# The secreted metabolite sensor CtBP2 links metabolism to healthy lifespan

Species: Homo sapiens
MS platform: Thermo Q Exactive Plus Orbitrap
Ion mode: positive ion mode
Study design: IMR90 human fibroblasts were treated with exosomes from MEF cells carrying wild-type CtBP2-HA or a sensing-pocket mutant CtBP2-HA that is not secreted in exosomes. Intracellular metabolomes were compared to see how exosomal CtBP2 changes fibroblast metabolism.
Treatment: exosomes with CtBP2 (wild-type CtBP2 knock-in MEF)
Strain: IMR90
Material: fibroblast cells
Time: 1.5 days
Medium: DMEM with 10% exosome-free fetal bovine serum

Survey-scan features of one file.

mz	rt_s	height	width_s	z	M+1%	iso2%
247.092	504	1.8e4	3	-	-	-
247.128	505	4.4e4	3	-	-	-
149.055	505	4.2e4	3	-	-	-
132.065	505	3.6e4	3	-	-	-
84.960	505	2.6e4	4	-	-	-
262.103	505	2.6e4	4	-	-	-
271.564	505	2.4e4	2	-	-	-
391.283	505	2.1e4	3	-	-	-
167.013	505	1.8e4	3	-	-	-
224.128	505	1.8e4	3	-	-	-
181.987	505	1.6e4	3	-	-	-
103.075	505	1.4e4	8	-	-	-
102.055	505	1.3e5	2	-	-	-
150.969	505	7.2e4	3	-	-	-
361.128	505	7.1e4	3	-	-	-
133.060	505	6.4e4	5	-	-	-
182.081	505	5.1e4	3	-	-	-
295.164	505	3.8e4	5	-	-	-
216.056	505	2.8e4	3	-	-	-
290.134	505	2.3e4	2	-	-	-
194.117	505	1.8e4	3	-	-	-
90.055	505	1.7e4	5	-	-	-
118.050	505	1.7e4	2	-	-	-
164.984	505	1.5e4	4	-	-	-
122.096	505	1.4e4	3	-	-	-
119.019	505	1.2e4	2	-	-	-
330.122	506	1.2e5	4	-	-	-
346.128	506	1.0e5	3	-	-	-
148.096	506	8.0e4	3	-	-	-
310.139	506	5.6e4	2	-	-	-
506.208	506	1.3e5	2	-	-	-
429.111	506	8.4e4	3	1	16	-
281.113	506	2.5e4	2	-	-	-
329.149	506	2.1e4	3	-	-	-
419.149	507	7.7e4	2	-	-	-
390.248	507	6.9e4	3	-	-	-
206.094	507	6.4e4	3	-	-	-
85.028	507	6.4e4	2	-	-	-
409.186	507	5.6e4	2	-	-	-
146.060	507	4.9e4	2	-	-	-
